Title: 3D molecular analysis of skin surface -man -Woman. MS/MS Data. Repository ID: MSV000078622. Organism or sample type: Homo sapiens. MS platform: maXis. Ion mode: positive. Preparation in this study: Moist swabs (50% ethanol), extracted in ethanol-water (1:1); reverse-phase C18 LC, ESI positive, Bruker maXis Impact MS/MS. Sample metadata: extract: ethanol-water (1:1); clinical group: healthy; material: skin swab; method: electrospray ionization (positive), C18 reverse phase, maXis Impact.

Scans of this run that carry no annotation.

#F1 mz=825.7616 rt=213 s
(159.076 | 8748) (183.911 | 8925) (248.912 | 7497) (254.933 | 8925) (254.970 | 9636) (319.932 | 7678) (323.960 | 9999) (362.001 | 7497) (370.968 | 9464) (381.800 | 7678) (434.744 | 9106) (467.927 | 8213) (695.866 | 8567) (695.929 | 8748)

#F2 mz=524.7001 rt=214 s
(124.082 | 6435) (133.087 | 9999) (181.059 | 7240) (188.107 | 6205) (208.074 | 6093) (221.140 | 8276) (232.145 | 7011) (304.041 | 5517) (367.272 | 6552) (443.057 | 6205) (470.005 | 5517) (505.789 | 5746) (507.491 | 6435) (516.301 | 8622)

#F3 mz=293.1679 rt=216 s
(111.120 | 5815) (124.996 | 4387) (130.052 | 4387) (140.106 | 4898) (142.122 | 4184) (155.019 | 4898) (160.134 | 9999) (223.853 | 5304) (234.032 | 3978) (245.162 | 5304) (254.999 | 4796) (264.766 | 4489) (284.858 | 6430) (291.242 | 3877)

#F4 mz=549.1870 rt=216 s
(133.085 | 4948) (140.068 | 5264) (221.137 | 5158) (236.162 | 4738) (258.023 | 4738) (364.216 | 4738) (376.107 | 4948) (508.998 | 4948) (525.984 | 4738) (526.500 | 7999) (527.006 | 9999) (529.492 | 5474) (538.842 | 4738) (546.842 | 9792)

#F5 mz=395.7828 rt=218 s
(166.086 | 6713) (174.070 | 5427) (175.041 | 6713) (191.773 | 5141) (197.126 | 5568) (307.158 | 6427) (333.031 | 5854) (350.122 | 7427) (351.129 | 7140) (352.188 | 5427) (377.239 | 5568) (392.888 | 5568) (393.870 | 5286) (394.217 | 9999)

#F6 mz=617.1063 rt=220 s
(166.094 | 9999) (179.071 | 6315) (210.116 | 7237) (232.140 | 5528) (257.899 | 5922) (265.165 | 5922) (270.224 | 6315) (376.961 | 6844) (385.130 | 5528) (397.243 | 6315) (455.054 | 6315) (569.755 | 6186) (594.478 | 8947) (614.238 | 6709)

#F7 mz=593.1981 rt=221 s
(105.086 | 5182) (133.062 | 6908) (133.089 | 6271) (254.929 | 4727) (266.167 | 4638) (301.200 | 4455) (307.168 | 7363) (325.175 | 5089) (342.201 | 5272) (367.193 | 4910) (380.195 | 4455) (463.231 | 9999) (590.855 | 5544) (591.368 | 7180)

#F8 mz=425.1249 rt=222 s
(124.084 | 4406) (166.092 | 3899) (167.068 | 4575) (189.042 | 3645) (265.172 | 4067) (276.151 | 4238) (282.081 | 4660) (291.157 | 3728) (337.937 | 3813) (376.073 | 4152) (417.904 | 9999) (418.891 | 5507) (423.027 | 4321) (423.238 | 4660)

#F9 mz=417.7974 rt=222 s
(114.894 | 5483) (133.088 | 5268) (168.106 | 4946) (177.113 | 9999) (199.126 | 5912) (210.124 | 8173) (221.058 | 5375) (221.141 | 5912) (232.137 | 5161) (242.117 | 5912) (265.109 | 7958) (279.847 | 4731) (314.223 | 4838) (339.142 | 6020)

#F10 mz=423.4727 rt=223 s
(131.051 | 7162) (144.079 | 6889) (155.101 | 9999) (166.089 | 7704) (177.114 | 7704) (221.138 | 9730) (243.152 | 7431) (279.108 | 7568) (287.839 | 7836) (338.021 | 7162) (382.946 | 7162) (405.195 | 7431) (415.895 | 7026) (417.911 | 8241)

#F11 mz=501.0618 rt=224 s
(118.939 | 1556) (218.969 | 1722) (219.146 | 1688) (341.116 | 1622) (382.118 | 1622) (391.132 | 1457) (399.094 | 1589) (423.322 | 1390) (439.906 | 1490) (440.750 | 1390) (441.152 | 9999) (442.152 | 4934) (454.923 | 1324) (455.250 | 2086)

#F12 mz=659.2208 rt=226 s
(166.092 | 2112) (177.114 | 1940) (306.083 | 1853) (315.766 | 1897) (333.842 | 1940) (400.937 | 1897) (407.204 | 1940) (471.134 | 1897) (472.292 | 2069) (481.264 | 1982) (557.709 | 1940) (656.707 | 2241) (656.904 | 9999) (657.406 | 8578)

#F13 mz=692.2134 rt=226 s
(121.104 | 2485) (133.087 | 2602) (144.074 | 2775) (275.015 | 3006) (498.288 | 2833) (522.430 | 3120) (556.032 | 2602) (582.018 | 2428) (631.993 | 2370) (656.370 | 2428) (680.186 | 2658) (688.426 | 5029) (689.912 | 4681) (690.403 | 9999)

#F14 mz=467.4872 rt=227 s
(173.057 | 5360) (265.143 | 7835) (284.027 | 6082) (309.196 | 5566) (342.713 | 5566) (347.144 | 5155) (361.220 | 6905) (409.132 | 5772) (460.265 | 6285) (460.944 | 5360) (461.924 | 8968) (462.263 | 9999) (465.196 | 8246) (465.939 | 5155)

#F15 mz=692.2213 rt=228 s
(124.082 | 8685) (243.987 | 8028) (310.804 | 7537) (353.012 | 7211) (391.990 | 7702) (392.968 | 8359) (419.254 | 9833) (510.613 | 8519) (551.341 | 8194) (598.883 | 7376) (644.617 | 7868) (689.870 | 9999) (689.905 | 7537) (689.951 | 8028)

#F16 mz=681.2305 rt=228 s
(208.178 | 3486) (232.128 | 4494) (252.980 | 3669) (364.222 | 5414) (415.055 | 3852) (435.157 | 3945) (469.140 | 3669) (489.171 | 5229) (547.204 | 4311) (656.916 | 3945) (678.914 | 9999) (679.236 | 4863) (679.278 | 3579) (679.402 | 3486)

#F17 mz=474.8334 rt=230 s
(102.073 | 2512) (133.088 | 9999) (155.104 | 2832) (168.105 | 2649) (177.115 | 6347) (178.119 | 2693) (186.132 | 2968) (199.127 | 3562) (210.118 | 4748) (221.138 | 2649) (222.136 | 2649) (251.154 | 2968) (265.169 | 3835) (411.080 | 2693)

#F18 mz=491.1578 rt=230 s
(155.104 | 5000) (177.112 | 4072) (220.973 | 4143) (221.137 | 9999) (222.137 | 3999) (243.150 | 7499) (265.144 | 4143) (265.167 | 7714) (279.824 | 4570) (293.885 | 3999) (298.163 | 4357) (383.730 | 4072) (397.208 | 4072) (459.242 | 4357)

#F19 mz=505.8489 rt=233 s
(124.080 | 2912) (133.084 | 4956) (155.102 | 7084) (168.110 | 3781) (177.116 | 9218) (199.127 | 5610) (221.071 | 3000) (221.138 | 9999) (243.153 | 5956) (265.169 | 4216) (287.187 | 4304) (309.194 | 4521) (353.227 | 3000) (504.318 | 3174)

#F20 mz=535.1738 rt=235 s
(133.085 | 4135) (155.099 | 6010) (178.122 | 2932) (199.128 | 4614) (210.118 | 3076) (265.164 | 3798) (276.155 | 4231) (280.171 | 3269) (298.177 | 2981) (301.858 | 3076) (310.703 | 2885) (513.623 | 5097) (533.295 | 3029) (533.652 | 9999)

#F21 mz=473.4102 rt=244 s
(133.105 | 5478) (134.163 | 4904) (155.100 | 6059) (166.098 | 5385) (168.111 | 4326) (175.103 | 4326) (199.126 | 5190) (221.136 | 9999) (243.153 | 4904) (265.167 | 4904) (283.047 | 4423) (329.879 | 4807) (445.666 | 5000) (460.477 | 4711)

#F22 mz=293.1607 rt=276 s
(91.116 | 4074) (98.065 | 5187) (160.135 | 9999) (161.142 | 4166) (214.914 | 4446) (217.081 | 3889) (220.079 | 4538) (233.077 | 3795) (246.104 | 4629) (254.948 | 3149) (273.217 | 3519) (274.196 | 3055) (274.222 | 3425) (277.143 | 3240)

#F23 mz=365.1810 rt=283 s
(107.056 | 9999) (157.903 | 8096) (200.926 | 7145) (218.991 | 5873) (240.233 | 5082) (244.960 | 7620) (248.834 | 6669) (262.211 | 6193) (281.096 | 4446) (285.110 | 3810) (318.881 | 6193) (319.105 | 4604) (321.273 | 6033) (346.188 | 7620)

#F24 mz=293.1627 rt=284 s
(117.997 | 2572) (160.111 | 3999) (160.137 | 9999) (161.135 | 3142) (211.859 | 3522) (219.082 | 4285) (227.962 | 3522) (256.233 | 3428) (273.225 | 3238) (275.218 | 3999)

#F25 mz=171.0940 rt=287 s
(88.985 | 4480) (128.986 | 4582) (130.003 | 2917) (130.019 | 4062) (148.016 | 5937) (150.015 | 9999) (154.162 | 5414)

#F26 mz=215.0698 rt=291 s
(105.052 | 4284) (106.064 | 5595) (127.055 | 6547) (137.145 | 4167) (173.162 | 4643) (174.990 | 2856) (183.089 | 5117) (195.945 | 4404) (199.015 | 5356) (201.115 | 3928) (213.142 | 9999)

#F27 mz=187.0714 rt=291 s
(99.064 | 6872) (125.093 | 5781) (126.999 | 5936) (145.106 | 5623) (145.123 | 1406) (145.932 | 7499) (147.059 | 9999) (163.116 | 4845) (163.987 | 5154) (170.014 | 5468) (172.093 | 5468) (172.903 | 5000) (178.958 | 4845) (185.081 | 7499)

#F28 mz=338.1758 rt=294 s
(126.099 | 7591) (147.844 | 6667) (158.021 | 5740) (161.127 | 6110) (170.081 | 8331) (221.120 | 7404) (225.019 | 5557) (246.001 | 5000) (258.874 | 5000) (263.001 | 9445) (278.972 | 6480) (281.003 | 7778) (289.979 | 9999) (325.342 | 6110)

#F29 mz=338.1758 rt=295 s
(244.994 | 5342) (256.163 | 5000) (257.247 | 7586) (263.877 | 5342) (264.161 | 2930) (265.009 | 8789) (268.790 | 5515) (273.107 | 7759) (278.141 | 9999) (300.951 | 862) (305.098 | 8443) (308.091 | 5860)

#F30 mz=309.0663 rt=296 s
(105.005 | 7904) (146.023 | 7416) (155.100 | 7904) (161.949 | 8549) (163.078 | 7904) (195.046 | 7094) (203.109 | 9193) (207.113 | 6127) (230.097 | 9032) (235.076 | 9999) (254.865 | 6772) (261.281 | 6772) (267.887 | 7416) (276.061 | 6450)

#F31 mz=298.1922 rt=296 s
(149.962 | 2323) (164.918 | 3737) (174.795 | 4140) (185.048 | 4243) (205.807 | 505) (232.901 | 3535) (239.238 | 5654) (241.027 | 4443) (257.246 | 9999) (258.250 | 3332) (278.168 | 5556) (279.228 | 4848) (284.190 | 4343) (288.964 | 2929)

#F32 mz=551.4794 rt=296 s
(102.067 | 6276) (115.958 | 5929) (221.147 | 5811) (232.127 | 6510) (254.142 | 6856) (294.934 | 6045) (317.912 | 5346) (391.003 | 5580) (449.998 | 6394) (493.190 | 5464) (508.983 | 9999) (526.990 | 5346) (527.509 | 6972) (538.495 | 5695)

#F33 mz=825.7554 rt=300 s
(281.146 | 6911) (380.664 | 6185) (485.228 | 6001) (521.818 | 8000) (533.547 | 8000) (560.327 | 9999) (562.057 | 9094) (568.685 | 6364) (574.871 | 7821) (776.905 | 8731) (783.118 | 9999) (806.426 | 7458) (816.840 | 9999) (822.069 | 7821)

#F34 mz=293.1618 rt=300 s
(102.095 | 8032) (138.166 | 9999) (142.121 | 6782) (160.135 | 7138) (161.079 | 2856) (167.955 | 8569) (170.905 | 9814) (194.047 | 5356) (209.938 | 6425) (234.026 | 9101) (275.228 | 6962) (276.001 | 2678) (291.163 | 5712)

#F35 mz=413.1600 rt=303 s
(74.994 | 5000) (159.118 | 5392) (189.016 | 5000) (245.082 | 5392) (245.256 | 5263) (284.023 | 9999) (330.980 | 6707) (349.012 | 5263) (349.179 | 6707) (353.014 | 4602) (353.288 | 5526) (370.998 | 5655) (391.223 | 5392) (411.158 | 4339)

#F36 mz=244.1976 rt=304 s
(95.087 | 6438) (97.992 | 4575) (107.062 | 9999) (169.084 | 6269) (171.123 | 7627) (184.035 | 8302) (184.065 | 4405) (186.880 | 1694) (197.072 | 7457) (198.990 | 7287) (202.970 | 6608) (227.938 | 4575) (239.233 | 5254) (242.125 | 6948)

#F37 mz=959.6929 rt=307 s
(177.052 | 6882) (251.121 | 5322) (283.021 | 5711) (356.791 | 5711) (357.020 | 5970) (359.030 | 9999) (416.956 | 6359) (453.945 | 5451) (463.281 | 6752) (562.940 | 6493) (622.901 | 5062) (748.839 | 5840) (804.326 | 5192) (832.469 | 6230)

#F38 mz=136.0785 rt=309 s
(107.077 | 4167) (115.968 | 3332) (116.932 | 3415) (116.977 | 3249) (117.963 | 3415) (121.043 | 3999) (121.090 | 2749) (122.083 | 2917) (131.994 | 500) (133.073 | 3584) (134.078 | 9999) (136.081 | 3249)

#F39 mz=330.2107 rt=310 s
(135.003 | 2416) (210.111 | 3020) (213.203 | 3020) (248.998 | 3825) (269.270 | 2281) (270.925 | 1611) (274.253 | 2281) (277.270 | 2416) (293.197 | 2820) (294.280 | 9999) (295.280 | 2483) (296.255 | 2214) (312.288 | 2617) (313.292 | 2820)

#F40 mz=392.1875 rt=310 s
(91.893 | 8822) (149.028 | 9999) (210.986 | 9804) (237.086 | 9018) (251.049 | 5488) (266.908 | 5688) (270.961 | 5688) (277.969 | 7255) (314.142 | 7450) (343.203 | 5883) (349.306 | 9413) (372.103 | 9018) (389.101 | 5688) (390.244 | 8432)

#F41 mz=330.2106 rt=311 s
(135.084 | 2766) (144.001 | 2340) (150.064 | 2500) (171.064 | 2340) (185.978 | 3352) (198.006 | 2287) (225.909 | 2181) (264.262 | 2553) (274.253 | 2607) (282.279 | 2181) (283.092 | 2873) (287.285 | 2446) (294.280 | 9999) (312.297 | 3669)

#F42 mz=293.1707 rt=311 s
(122.999 | 2910) (128.984 | 2090) (142.017 | 3657) (142.121 | 3806) (151.043 | 4179) (160.133 | 9999) (204.109 | 4030) (215.064 | 2685) (224.041 | 2536) (227.960 | 2986) (237.129 | 4104) (247.127 | 2910) (273.219 | 9325) (293.174 | 1716)

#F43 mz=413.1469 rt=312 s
(109.069 | 7666) (167.945 | 6497) (188.921 | 6331) (274.919 | 6664) (276.833 | 6331) (277.926 | 9999) (321.237 | 6664) (353.024 | 8167) (371.298 | 6664) (372.164 | 6331) (375.249 | 6497) (387.325 | 6664) (409.196 | 6331) (411.296 | 6497)

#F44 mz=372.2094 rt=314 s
(97.069 | 8980) (156.201 | 3673) (187.118 | 9999) (253.221 | 8980) (271.090 | 8166) (285.243 | 1021) (314.319 | 4695) (320.702 | 2450) (337.881 | 6326)

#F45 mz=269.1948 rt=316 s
(123.121 | 9999) (135.870 | 952) (156.948 | 8414) (167.075 | 2700) (199.064 | 5239) (236.139 | 5554) (267.163 | 6189) (267.241 | 7144)

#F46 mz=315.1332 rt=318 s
(82.107 | 2134) (119.085 | 5954) (168.072 | 2921) (177.050 | 5055) (228.902 | 5731) (230.887 | 4832) (236.989 | 4045) (239.209 | 4383) (256.047 | 3819) (263.145 | 4045) (263.232 | 3146) (275.128 | 5167) (277.214 | 5393) (313.206 | 9999)

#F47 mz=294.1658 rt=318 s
(142.124 | 9135) (147.952 | 8104) (158.976 | 8449) (160.142 | 9999) (201.870 | 4827) (214.848 | 5690) (223.926 | 6895) (252.098 | 8449) (252.133 | 5863) (252.189 | 8790) (255.277 | 5518) (270.284 | 7413) (275.911 | 8104) (292.150 | 6722)

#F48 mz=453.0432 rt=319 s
(158.019 | 5627) (184.944 | 7345) (255.201 | 7031) (276.920 | 7031) (282.909 | 6721) (358.912 | 9999) (364.942 | 6721) (384.836 | 8125) (390.907 | 6407) (392.880 | 5470) (394.048 | 6094) (414.267 | 7658) (415.270 | 6094) (451.259 | 5470)

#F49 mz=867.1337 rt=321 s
(76.993 | 919) (135.006 | 1203) (194.062 | 1006) (275.098 | 1247) (321.215 | 962) (375.231 | 1006) (379.309 | 1028) (408.980 | 919) (453.166 | 9999) (453.256 | 1225) (454.171 | 2363) (455.174 | 984) (718.099 | 941) (743.923 | 1072)

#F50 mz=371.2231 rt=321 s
(90.993 | 772) (95.085 | 908) (104.062 | 734) (106.087 | 772) (211.209 | 676) (238.106 | 772) (253.214 | 772) (264.162 | 1004) (268.224 | 676) (268.265 | 9999) (269.266 | 3205) (270.268 | 1062) (325.933 | 830) (343.006 | 656)

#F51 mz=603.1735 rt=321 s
(221.053 | 4748) (227.126 | 9291) (307.118 | 4848) (318.287 | 4545) (415.233 | 9999) (415.273 | 4948) (540.879 | 4848) (559.205 | 7172) (562.211 | 4545) (567.320 | 5253) (568.328 | 5961) (582.533 | 5253) (585.313 | 5454) (600.239 | 4646)

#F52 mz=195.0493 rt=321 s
(95.050 | 3332) (121.030 | 7646) (149.016 | 5000) (149.061 | 6962) (154.932 | 3137) (167.072 | 9999)

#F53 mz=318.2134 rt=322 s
(202.040 | 3017) (218.880 | 2485) (219.139 | 2367) (220.839 | 2071) (231.080 | 2900) (244.168 | 1953) (246.218 | 2485) (257.207 | 2190) (266.896 | 1835) (277.224 | 2839) (282.286 | 3017) (300.286 | 5087) (301.236 | 2190) (316.321 | 9999)

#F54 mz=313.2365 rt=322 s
(135.001 | 3943) (156.818 | 3943) (187.080 | 2981) (191.088 | 3461) (229.106 | 4903) (231.201 | 5193) (242.107 | 3655) (245.039 | 3461) (246.096 | 3270) (248.004 | 4518) (268.264 | 9999) (277.237 | 3846) (290.326 | 4615) (295.229 | 3558)

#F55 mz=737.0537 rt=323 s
(145.032 | 7667) (198.951 | 7002) (241.000 | 9999) (261.118 | 6837) (288.049 | 8833) (334.880 | 7002) (345.098 | 7167) (355.155 | 6666) (456.859 | 7667) (511.328 | 8668) (627.924 | 8003) (635.370 | 6837) (735.263 | 7002) (735.371 | 7331)

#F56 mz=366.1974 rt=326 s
(200.859 | 6210) (203.172 | 4090) (227.192 | 2878) (243.012 | 5757) (305.231 | 3029) (324.988 | 4394) (326.975 | 9999) (335.033 | 908) (363.225 | 5909)

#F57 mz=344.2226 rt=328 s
(78.000 | 3227) (135.008 | 3542) (208.172 | 4094) (219.007 | 4094) (262.225 | 3386) (306.278 | 3227) (308.295 | 9999) (309.273 | 3227) (319.039 | 4487) (326.266 | 4016) (327.198 | 5903) (334.673 | 3386) (336.134 | 4172) (342.261 | 3938)

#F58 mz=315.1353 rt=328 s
(100.069 | 6379) (174.099 | 7070) (175.004 | 9999) (227.063 | 1034) (252.951 | 6209) (268.263 | 5517) (287.013 | 8623) (313.209 | 6723) (313.318 | 7588)

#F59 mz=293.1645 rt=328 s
(142.121 | 5922) (156.945 | 4738) (158.116 | 4473) (160.134 | 9999) (185.011 | 5395) (205.999 | 6710) (226.943 | 5395) (249.158 | 7497) (251.078 | 4869) (252.926 | 5130) (255.264 | 6183) (257.168 | 5922) (274.217 | 5657) (291.231 | 9080)

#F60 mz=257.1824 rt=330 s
(139.012 | 4815) (141.977 | 7036) (153.095 | 5926) (179.862 | 926) (195.985 | 9999) (217.978 | 4258) (219.207 | 5000) (237.222 | 5372) (255.235 | 6110)

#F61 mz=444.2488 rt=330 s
(130.883 | 3572) (177.124 | 7998) (227.936 | 6000) (274.000 | 6143) (282.203 | 5284) (283.159 | 6712) (287.040 | 9999) (288.935 | 5427) (320.876 | 3999) (323.236 | 3999) (351.825 | 4857) (405.314 | 3429) (408.967 | 4715) (441.313 | 6000)

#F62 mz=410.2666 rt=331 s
(112.960 | 6721) (150.091 | 6885) (175.151 | 8358) (203.766 | 7049) (219.207 | 6721) (251.987 | 6557) (264.237 | 9999) (301.156 | 7213) (349.924 | 7541) (349.962 | 7049) (363.184 | 8034) (370.237 | 9182) (376.323 | 6557) (387.236 | 6721)

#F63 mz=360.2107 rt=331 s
(132.102 | 8273) (247.015 | 8448) (249.033 | 9999) (254.959 | 6380) (256.234 | 3275) (302.851 | 7585) (308.025 | 6205) (320.790 | 9482) (331.774 | 1034) (357.939 | 1551) (358.286 | 8102)

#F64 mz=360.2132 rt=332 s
(123.092 | 7137) (231.965 | 4601) (249.052 | 9999) (255.234 | 9523) (279.265 | 6983) (304.884 | 6189) (315.057 | 3649) (318.958 | 952) (319.100 | 4762) (337.705 | 5713) (339.074 | 3807) (342.317 | 4286)

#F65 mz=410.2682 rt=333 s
(134.101 | 6440) (195.192 | 7455) (213.140 | 6611) (265.960 | 4406) (278.013 | 6103) (291.025 | 6611) (292.912 | 5932) (298.882 | 6440) (318.787 | 7118) (349.921 | 9999) (353.286 | 8134) (363.138 | 6269) (370.264 | 5932) (393.195 | 5253)

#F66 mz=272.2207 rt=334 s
(128.965 | 9071) (135.001 | 9999) (146.958 | 9301) (158.963 | 9071) (174.985 | 7444) (201.890 | 6281) (247.018 | 9769) (251.937 | 9539) (257.268 | 9539) (265.218 | 9769) (270.314 | 5813)

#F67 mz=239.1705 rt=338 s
(85.884 | 5800) (126.959 | 6801) (136.025 | 9999) (139.035 | 7402) (158.948 | 7997) (169.089 | 9799) (178.924 | 7402) (183.097 | 7402) (189.173 | 1600) (189.836 | 4399) (220.080 | 8197) (221.112 | 6601)

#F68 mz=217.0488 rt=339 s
(87.112 | 9999) (110.941 | 2954) (134.893 | 1364) (156.123 | 6592) (187.990 | 3636) (215.093 | 7272) (215.117 | 7730)

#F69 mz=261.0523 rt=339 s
(83.069 | 4895) (117.922 | 4166) (137.060 | 4166) (154.989 | 3020) (175.072 | 3646) (204.098 | 4061) (219.240 | 1250) (227.072 | 4895) (258.274 | 8227) (259.074 | 4895) (259.123 | 5000) (259.170 | 3541) (259.240 | 1875) (259.281 | 9999)

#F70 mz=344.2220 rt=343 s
(129.093 | 4223) (131.004 | 3778) (135.004 | 4000) (172.086 | 4777) (227.159 | 4668) (253.208 | 3667) (255.234 | 9999) (256.234 | 8219) (277.990 | 5776) (282.282 | 3778) (283.280 | 6998) (285.296 | 5776) (298.678 | 4223) (301.059 | 3555)

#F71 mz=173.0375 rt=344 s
(91.910 | 3478) (117.887 | 2392) (130.008 | 9999) (132.007 | 5651) (139.021 | 4022) (146.118 | 3696) (150.016 | 3152) (153.127 | 3588) (154.868 | 3696) (154.917 | 1413) (171.088 | 4348)

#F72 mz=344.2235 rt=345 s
(134.911 | 5423) (171.074 | 5591) (228.125 | 5253) (230.110 | 6780) (255.233 | 9999) (256.244 | 7457) (282.274 | 8304) (283.893 | 6945) (299.938 | 4914) (309.287 | 5762) (326.298 | 4235) (341.272 | 6780)

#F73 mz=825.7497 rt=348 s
(80.068 | 7999) (135.003 | 9667) (157.843 | 6670) (203.002 | 6670) (267.913 | 7169) (270.945 | 8165) (288.842 | 7833) (405.225 | 7002) (514.883 | 7169) (681.069 | 7833) (731.484 | 7501) (748.524 | 9002) (819.307 | 9999) (823.007 | 7169)

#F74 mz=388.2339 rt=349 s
(96.089 | 7273) (113.888 | 8549) (149.023 | 7820) (155.004 | 8913) (215.043 | 9999) (251.046 | 6731) (270.251 | 6731) (275.067 | 7820) (275.130 | 8002) (303.970 | 6909) (316.863 | 6731) (326.942 | 7091) (386.269 | 8367) (386.335 | 7820)

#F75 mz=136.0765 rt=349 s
(107.077 | 5779) (114.092 | 7026) (121.091 | 7499) (134.080 | 5467) (134.099 | 4529) (134.117 | 5000) (134.136 | 9999)

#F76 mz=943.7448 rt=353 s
(107.968 | 6727) (276.915 | 9999) (353.020 | 7070) (395.985 | 6380) (613.832 | 6896) (638.800 | 6553) (695.446 | 6380) (796.941 | 6206) (855.600 | 6896) (877.773 | 6206) (878.386 | 7760) (886.336 | 7760) (911.867 | 6896) (918.941 | 9140)

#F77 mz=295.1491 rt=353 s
(160.133 | 9999) (161.138 | 2937) (175.003 | 2380) (191.999 | 3650) (214.921 | 2619) (222.029 | 2539) (235.099 | 3889) (263.987 | 635) (276.177 | 2301) (293.205 | 2619) (293.243 | 4443)

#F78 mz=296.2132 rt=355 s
(95.089 | 6909) (119.957 | 6547) (158.983 | 5453) (160.147 | 8726) (161.139 | 9638) (183.086 | 4727) (194.125 | 8910) (206.198 | 7270) (214.912 | 5997) (257.257 | 6909) (265.175 | 9999) (275.252 | 6364) (280.237 | 8910) (294.248 | 5819)

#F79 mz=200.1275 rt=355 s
(126.961 | 7856) (128.953 | 7499) (136.020 | 4465) (157.998 | 5356) (158.960 | 6430) (159.093 | 8568) (160.142 | 6786) (167.085 | 9999) (182.965 | 5180) (198.124 | 9643)

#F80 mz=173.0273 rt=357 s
(125.100 | 8140) (148.975 | 9304) (150.018 | 9999) (153.124 | 6513) (170.048 | 4186)

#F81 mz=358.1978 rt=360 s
(76.032 | 6441) (115.038 | 6441) (129.059 | 9655) (163.155 | 9999) (194.972 | 5929) (241.983 | 7624) (264.958 | 6101) (269.257 | 6269) (269.800 | 6269) (274.952 | 6441) (296.290 | 7456) (315.845 | 6269) (338.334 | 6269) (341.309 | 6441)

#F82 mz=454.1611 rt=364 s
(175.030 | 6531) (315.004 | 8164) (349.013 | 7143) (351.124 | 9999) (355.125 | 7755) (360.258 | 7345) (369.127 | 7755) (370.141 | 7552) (371.145 | 7755) (396.033 | 7962) (397.234 | 6733) (414.264 | 8573) (451.064 | 8573) (451.804 | 9387)

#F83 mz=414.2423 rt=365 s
(213.125 | 4605) (226.952 | 5655) (251.173 | 6315) (284.849 | 5130) (295.270 | 9999) (299.928 | 4340) (356.149 | 5655) (357.044 | 3683) (358.071 | 1841) (411.280 | 4865)

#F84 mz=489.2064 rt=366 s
(185.973 | 7061) (198.197 | 7452) (255.171 | 9999) (257.967 | 7061) (315.969 | 8626) (344.910 | 7061) (373.971 | 7061) (386.997 | 7651) (421.002 | 6863) (426.240 | 7254) (430.957 | 9999) (455.321 | 7651) (462.191 | 8433) (486.270 | 8626)

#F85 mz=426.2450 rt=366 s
(110.106 | 4287) (113.064 | 5334) (123.116 | 5142) (126.119 | 4096) (164.885 | 5430) (221.114 | 4668) (270.974 | 4287) (301.958 | 5430) (307.264 | 9999) (322.308 | 9237) (323.308 | 4476) (324.303 | 4476) (336.849 | 4287) (424.373 | 4761)

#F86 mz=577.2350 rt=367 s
(107.966 | 5166) (124.081 | 9999) (177.110 | 8001) (230.935 | 5166) (256.958 | 5333) (276.155 | 8334) (321.161 | 7331) (357.141 | 6831) (378.328 | 5832) (482.280 | 5166) (574.726 | 6332) (574.850 | 6165) (575.241 | 7668) (575.398 | 5333)

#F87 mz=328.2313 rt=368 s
(107.968 | 1393) (156.952 | 1643) (179.966 | 1857) (189.170 | 1821) (189.885 | 1678) (219.992 | 1821) (267.270 | 1465) (280.297 | 1465) (285.280 | 3000) (285.313 | 1643) (289.154 | 3142) (294.262 | 1571) (310.308 | 9999) (311.313 | 5893)

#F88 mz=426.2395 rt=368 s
(222.861 | 9089) (272.996 | 7635) (280.954 | 7453) (299.160 | 7091) (307.265 | 9999) (308.266 | 5999) (317.942 | 7818) (322.335 | 6726) (323.319 | 6908) (326.306 | 7274) (352.980 | 6726) (376.813 | 8366) (381.202 | 6908) (384.188 | 7635)

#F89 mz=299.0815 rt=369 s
(109.100 | 5441) (119.159 | 6764) (136.035 | 6176) (145.966 | 8529) (184.792 | 7058) (184.854 | 6470) (190.959 | 8087) (223.098 | 7058) (230.842 | 6029) (232.089 | 5147) (257.253 | 6029) (258.253 | 9999) (262.142 | 6617) (297.186 | 5147)

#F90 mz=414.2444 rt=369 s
(105.067 | 6980) (127.078 | 8306) (137.069 | 8306) (295.260 | 6607) (309.158 | 8868) (311.191 | 9999) (323.218 | 7548) (335.073 | 7169) (367.146 | 7169) (371.164 | 6980) (372.976 | 7548) (411.297 | 7548) (411.365 | 7548) (412.342 | 7169)

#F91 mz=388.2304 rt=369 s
(135.001 | 5233) (149.024 | 7077) (167.036 | 5849) (228.893 | 7849) (247.825 | 6924) (261.121 | 5692) (269.176 | 9999) (276.201 | 6924) (279.156 | 7696) (331.028 | 5233) (346.883 | 6002) (359.107 | 6464) (366.407 | 8308) (386.062 | 6924)
